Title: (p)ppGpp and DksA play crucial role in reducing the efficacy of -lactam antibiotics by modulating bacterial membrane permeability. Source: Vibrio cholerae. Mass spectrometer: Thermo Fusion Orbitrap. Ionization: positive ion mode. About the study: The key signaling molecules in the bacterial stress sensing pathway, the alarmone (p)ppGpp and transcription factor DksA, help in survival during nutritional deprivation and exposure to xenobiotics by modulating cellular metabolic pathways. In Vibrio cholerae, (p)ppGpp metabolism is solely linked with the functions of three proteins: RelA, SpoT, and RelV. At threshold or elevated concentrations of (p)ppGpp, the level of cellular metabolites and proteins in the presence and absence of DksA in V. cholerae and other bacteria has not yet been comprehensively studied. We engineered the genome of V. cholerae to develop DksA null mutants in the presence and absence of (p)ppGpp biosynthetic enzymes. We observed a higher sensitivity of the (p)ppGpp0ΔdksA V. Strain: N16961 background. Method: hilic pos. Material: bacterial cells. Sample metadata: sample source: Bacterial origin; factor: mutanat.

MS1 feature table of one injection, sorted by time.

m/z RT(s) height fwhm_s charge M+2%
270.978 439 6.3e4 21 - -
655.467 439 6.1e4 14 - -
573.465 439 5.9e4 14 - -
778.472 439 5.5e4 12 - -
868.961 439 5.2e4 18 - -
502.971 439 4.8e4 18 - -
656.967 439 4.5e4 14 - -
432.894 439 4.3e4 7 - -
953.956 439 4.3e4 9 - -
268.943 441 8.6e4 16 - -
982.979 441 7.9e4 14 - -
215.125 441 7.5e4 30 - -
410.957 441 7.4e4 19 - -
879.464 441 6.6e4 16 - -
187.026 441 6.5e4 16 - -
941.976 441 6.3e4 12 2 -
328.954 441 6.2e4 18 - -
492.960 441 6.1e4 18 - -
598.990 441 6.1e4 18 - -
990.488 441 5.4e4 11 - -
614.467 441 4.7e4 12 - -
555.000 441 4.4e4 18 - -
813.958 441 4.1e4 14 - -
799.984 441 4.0e4 11 - -
788.003 441 3.5e4 9 - -
597.471 441 3.2e4 12 - -
807.493 443 8.7e4 12 2 -
294.964 443 8.6e4 21 - -
848.495 443 7.1e4 11 - -
970.998 443 6.2e4 11 - -
268.742 443 5.9e4 9 - -
625.990 443 5.8e4 9 - -
959.017 443 5.7e4 12 - -
737.471 443 5.7e4 14 2 -
553.974 443 5.5e4 11 - -
527.978 443 5.4e4 16 - -
801.977 443 5.1e4 14 - -
650.982 443 4.1e4 10 - -
635.977 443 3.9e4 14 - -
186.846 443 3.8e4 11 - -
676.979 443 3.5e4 12 - -
966.527 445 8.3e4 9 - -
713.509 445 8.2e4 11 - -
836.515 445 8.2e4 12 - -
978.508 445 7.7e4 11 - -
467.102 445 7.3e4 23 - -
918.015 445 6.9e4 9 - -
444.985 445 6.4e4 11 - -
404.973 445 5.9e4 18 - -
478.979 445 5.9e4 12 - -
574.963 445 5.5e4 16 - -
268.952 445 5.1e4 12 - -
918.517 445 3.5e4 11 - -
106.997 447 8.5e4 21 - -
268.957 447 7.9e4 19 - -
187.028 447 7.2e4 14 - -
186.966 447 6.5e4 9 - -
269.040 447 6.4e4 18 - -
269.257 447 6.3e4 16 - -
186.970 447 4.8e4 16 - -
351.084 447 4.6e4 16 - -
105.055 447 3.8e4 16 - -
185.115 447 3.7e4 11 - -
434.984 447 3.5e4 16 - -
105.003 447 3.3e4 23 - -
535.477 448 8.2e4 18 - -
940.997 448 8.0e4 9 - -
105.006 448 5.9e4 14 - -
874.968 448 5.9e4 18 - -
187.145 448 4.3e4 16 - -
132.905 450 6.7e4 5 - -
129.957 450 4.9e4 23 - -
260.928 450 4.2e4 5 - -
332.895 452 8.4e4 7 - -
348.926 452 7.4e4 7 - -
308.908 452 3.8e4 5 - -
258.936 452 3.7e4 9 - -
262.982 452 3.7e4 9 - -
324.908 452 3.5e4 5 - -
82.945 452 2.4e4 12 - -
146.926 454 6.2e4 14 - -
334.874 454 4.8e4 7 - -
348.843 454 2.2e4 9 - -
220.941 454 2.2e4 9 - -
180.978 454 2.1e4 21 - -
414.815 454 1.9e4 9 - -
312.892 454 1.8e4 9 - -
270.894 454 1.5e4 5 - -
396.849 454 1.4e4 7 - -
480.857 454 1.3e4 7 - -
274.274 454 1.3e4 27 - -
324.882 454 1.2e4 11 - -
476.815 454 1.2e4 9 - -
286.860 454 1.2e4 9 - -
308.850 455 6.2e4 11 - -
242.879 455 5.6e4 16 - -
310.848 455 2.3e4 11 - -
244.876 455 1.9e4 14 - -
392.833 455 1.8e4 9 - -
282.897 455 1.8e4 18 - -
244.871 455 1.7e4 11 - -
454.833 455 1.7e4 9 - -
366.809 455 1.3e4 12 - -
372.830 455 1.2e4 12 - -
516.834 455 1.2e4 9 - -
368.806 455 1.1e4 12 - -
242.904 455 8.6e3 46 - -
220.915 455 8.1e3 16 - -
283.019 455 6.1e3 18 - -
266.866 457 5.6e4 23 - -
200.894 457 4.4e4 35 - -
300.837 457 2.6e4 18 - -
260.845 457 2.3e4 20 - -
348.869 457 2.1e4 12 - -
138.938 457 2.0e4 44 - -
350.848 457 1.6e4 14 - -
364.817 457 1.5e4 12 - -
302.834 457 1.3e4 18 - -
318.803 457 1.1e4 18 - -
262.907 457 8.1e3 16 - -
638.772 457 7.9e3 11 - -
406.827 457 7.5e3 12 - -
492.789 457 7.3e3 12 - -
382.866 457 6.7e3 12 - -
344.827 457 6.7e3 12 - -
446.763 457 6.5e3 25 - -
612.748 457 6.3e3 9 - -
324.824 459 3.6e4 21 - -
306.858 459 2.1e4 18 - -
326.822 459 1.5e4 23 - -
262.842 459 1.3e4 18 - -
408.807 459 1.2e4 16 - -
340.856 459 1.1e4 21 - -
384.780 459 1.0e4 16 - -
320.800 459 9.9e3 18 - -
268.864 459 9.5e3 14 - -
528.766 459 8.3e3 12 - -
328.866 459 8.0e3 28 - -
284.876 459 7.6e3 12 - -
386.825 459 7.6e3 21 - -
323.299 459 7.2e3 206 - -
358.822 459 6.7e3 27 - -
530.763 459 6.2e3 11 - -
316.811 461 2.4e4 28 - -
111.055 461 1.7e4 80 - -
83.061 461 1.5e4 204 - -
322.832 461 1.2e4 23 - -
532.807 461 7.5e3 20 - -
380.791 461 7.1e3 20 - -
442.739 461 6.9e3 12 - -
196.870 461 6.8e3 28 - -
180.904 462 4.4e4 48 - -
282.840 462 2.6e4 53 - -
399.145 462 2.5e4 20 - -
300.863 462 1.7e4 32 - -
318.808 462 1.6e4 25 - -
382.783 462 1.2e4 18 - -
302.842 462 9.7e3 34 - -
364.843 462 9.6e3 25 - -
354.123 462 9.3e3 20 - -
356.830 462 8.1e3 28 - -
486.781 462 7.7e3 21 - -
570.764 462 6.8e3 14 - -
388.804 462 6.2e3 9 - -
374.770 462 6.1e3 14 - -
344.840 462 5.6e3 28 - -
296.821 462 5.6e3 16 - -
446.780 462 5.3e3 12 - -
393.286 464 5.4e4 186 - -
258.853 464 3.9e4 27 - -
276.819 464 2.3e4 39 - -
336.774 464 1.2e4 37 - -
334.777 464 1.2e4 32 - -
398.757 464 1.1e4 30 - -
376.260 464 9.7e3 105 - -
400.754 464 8.4e3 34 - -
424.781 464 7.9e3 20 - -
460.757 464 7.4e3 28 - -
302.860 464 6.7e3 25 - -
544.740 464 6.2e3 20 - -
251.981 464 6.2e3 11 - -
376.767 464 6.0e3 16 - -
412.849 464 6.0e3 14 - -
360.801 464 5.6e3 27 - -
274.246 464 5.4e3 12 - -
162.900 466 4.0e4 59 - -
96.922 466 3.6e4 124 - -
202.886 466 2.1e4 25 - -
127.123 466 1.9e4 44 - -
202.892 466 7.0e3 34 - -
546.737 466 6.6e3 12 - -
574.805 466 6.5e3 14 - -
196.181 466 6.3e3 11 - -
340.798 468 2.3e4 34 - -
234.891 468 1.4e4 53 - -
98.919 468 1.4e4 85 - -
194.873 468 1.1e4 27 - -
270.803 468 8.9e3 48 - -
366.822 468 8.5e3 32 - -
102.055 468 8.1e3 204 - -
148.060 468 7.8e3 99 - -
416.728 468 6.9e3 44 - -
318.835 468 6.7e3 43 - -
644.696 468 5.4e3 16 - -
203.223 470 6.7e4 126 - -
218.860 470 2.1e4 48 - -
238.863 470 1.3e4 35 - -
260.850 470 1.2e4 37 - -
342.796 470 1.1e4 32 - -
268.805 470 9.2e3 44 - -
376.775 470 8.6e3 28 - -
163.061 470 8.5e3 9 - -
496.734 470 6.9e3 27 - -
236.883 470 6.2e3 30 - -
434.734 470 6.2e3 18 - -
227.223 470 6.2e3 174 - -
560.714 470 5.9e3 25 - -
278.816 471 1.8e4 35 - -
334.782 471 1.5e4 37 - -
316.837 471 1.3e4 51 - -
276.824 471 1.1e4 60 - -
116.053 471 8.1e3 168 - -
115.050 471 7.0e3 320 - -
180.088 471 6.9e3 7 - -
247.165 471 6.3e3 34 - -
502.755 471 5.8e3 21 - -
352.748 473 1.7e4 44 - -
141.139 473 1.2e4 9 - -
284.838 473 7.9e3 48 - -
198.876 473 7.8e3 44 - -
564.755 473 7.8e3 39 - -
562.711 473 6.2e3 16 - -
278.881 473 5.9e3 34 - -
221.154 473 5.8e3 16 - -
476.731 473 5.8e3 41 - -
576.688 473 5.7e3 41 - -
510.663 473 5.7e3 14 - -
355.012 473 5.4e3 35 - -
332.785 475 2.0e4 39 - -
433.242 475 1.3e4 117 - -
374.796 475 8.5e3 46 - -
318.816 475 8.0e3 48 - -
220.858 475 6.5e3 27 - -
536.687 475 5.7e3 23 - -
274.827 477 2.6e4 51 - -
292.793 477 2.5e4 67 - -
254.837 477 1.7e4 51 - -
195.123 477 9.5e3 34 - -
298.871 477 7.8e3 44 - -
354.746 477 6.6e3 46 - -
256.834 477 6.0e3 41 - -
314.792 477 5.7e3 35 - -
394.347 477 5.5e3 23 - -
312.795 478 7.8e3 55 - -
414.731 478 7.4e3 46 - -
351.330 478 6.8e3 20 - -
274.246 478 6.0e3 39 - -
380.817 478 5.5e3 35 - -
136.062 480 4.8e4 124 - -
215.223 480 3.7e4 204 - -
158.922 480 2.4e4 87 - -
74.060 480 2.3e4 227 - -
426.681 480 7.0e3 78 - -
484.254 480 6.7e3 149 - -
394.746 480 6.4e3 76 - -
288.774 480 5.8e3 78 - -
388.725 480 5.7e3 23 - -
110.071 480 5.4e3 39 - -
358.980 482 1.7e4 233 - -
350.751 482 1.3e4 53 - -
137.046 482 1.0e4 243 - -
204.226 482 9.4e3 69 - -
350.757 482 8.6e3 71 - -
382.796 482 6.5e3 35 - -
415.212 484 2.8e4 170 - -
294.790 484 1.6e4 85 - -
213.207 484 7.2e3 28 - -
410.707 484 6.9e3 35 - -
108.056 484 6.2e3 99 - -
428.678 484 5.8e3 20 - -
156.077 486 1.7e4 105 - -
356.772 486 1.5e4 73 - -
348.759 486 1.2e4 87 - -
538.732 486 6.4e3 34 - -
538.162 486 6.0e3 32 - -
554.706 486 5.9e3 43 - -
144.138 486 5.7e3 11 - -
611.185 486 5.5e3 62 - -
366.725 487 1.4e4 99 - -
133.134 487 1.3e4 43 - -
210.847 487 1.3e4 59 - -
358.770 487 1.0e4 44 - -
212.844 487 7.7e3 39 - -
418.773 487 6.3e3 90 - -
452.705 487 5.8e3 37 - -
392.749 489 7.6e3 64 - -
272.808 489 6.7e3 194 - -
556.703 489 5.8e3 90 - -
196.878 491 4.7e4 101 - -
370.720 491 8.4e3 137 - -
344.735 491 6.5e3 35 - -
514.705 491 6.1e3 25 - -
432.238 493 4.0e4 229 - -
152.888 493 1.3e4 184 - -
416.215 493 8.8e3 99 - -
218.866 493 6.5e3 46 - -
392.767 493 6.2e3 69 - -
270.810 494 1.5e4 115 - -
284.779 494 1.3e4 82 - -
195.123 494 1.1e4 27 - -
328.769 494 1.1e4 39 - -
161.128 496 2.5e4 9 - -
216.868 496 2.2e4 316 - -
277.265 496 2.1e4 94 - -
144.102 496 9.6e3 11 - -
252.857 496 7.3e3 64 - -
282.279 496 7.2e3 552 - -
530.679 496 6.7e3 32 - -
226.159 496 6.4e3 39 - -
150.027 496 5.5e3 35 - -
466.682 496 5.4e3 32 - -
286.777 498 1.2e4 124 - -
86.097 498 6.6e3 57 - -
430.705 498 5.6e3 98 - -
330.766 500 9.2e3 71 - -
236.831 500 7.2e3 218 - -
404.699 500 6.7e3 30 - -
230.810 500 5.3e3 67 - -
234.834 502 1.9e4 229 - -
81.070 502 6.7e3 66 - -
368.722 503 1.7e4 43 - -
145.134 503 1.2e4 25 - -
390.769 503 8.2e3 89 - -
128.107 503 7.5e3 28 - -
308.784 503 6.8e3 128 - -
312.762 503 6.7e3 55 - -
133.097 503 6.2e3 18 - -
200.184 505 5.7e3 60 - -
314.845 505 5.4e3 57 - -
260.197 507 1.8e4 9 - -
334.809 507 6.7e3 44 - -
268.104 507 5.8e3 34 - -
171.149 509 6.5e4 602 - -
89.107 509 3.6e4 129 - -
265.009 509 1.3e4 9 - -
191.077 509 1.1e4 9 - -
223.025 509 1.0e4 11 - -
176.093 509 9.2e3 389 - -
412.874 509 5.6e3 7 - -
167.048 509 5.4e3 73 - -
128.071 510 2.3e4 16 - -
282.981 510 1.4e4 9 - -
354.916 510 1.4e4 11 - -
338.942 510 1.1e4 11 - -
297.058 510 1.1e4 195 - -
356.913 510 1.0e4 11 - -
336.949 510 7.4e3 23 - -
370.890 510 7.0e3 9 - -
414.872 510 6.2e3 7 - -
342.984 510 6.2e3 9 - -
320.975 510 6.1e3 21 - -
430.846 510 5.9e3 9 - -
372.887 510 5.7e3 9 - -
102.091 512 8.1e4 16 1 -
84.081 512 6.1e4 16 - -
99.092 512 2.5e4 14 - -
280.983 512 2.2e4 12 - -
207.051 512 1.6e4 12 - -
296.957 512 1.5e4 12 - -
129.102 512 1.2e4 16 - -
185.069 512 8.9e3 9 - -
298.955 512 8.2e3 11 - -
263.017 512 7.2e3 7 - -
340.939 512 6.9e3 11 - -
85.065 512 6.7e3 14 - -
72.081 514 5.2e4 142 - -
191.139 514 4.3e4 16 - -
394.290 514 1.2e4 142 - -
223.096 514 5.9e3 16 - -
127.098 516 8.0e4 16 - -
70.065 516 2.8e4 14 - -
213.075 516 2.6e4 12 - -
129.114 516 1.4e4 16 - -
189.160 516 1.4e4 14 - -
235.057 516 1.3e4 12 - -
197.101 516 1.1e4 12 - -
145.108 516 1.1e4 16 - -
174.113 516 7.2e3 27 - -
173.103 516 6.7e3 11 - -
112.087 517 3.4e4 16 - -
146.092 517 1.4e4 12 - -
128.082 517 7.7e3 14 - -
148.108 517 7.6e3 16 - -
232.166 519 1.2e4 9 - -
295.213 519 7.4e3 9 - -
248.186 519 6.3e3 37 - -
378.675 521 8.6e3 137 - -
251.981 523 7.7e3 213 - -
444.652 525 5.6e3 37 - -
332.811 526 1.0e4 174 - -
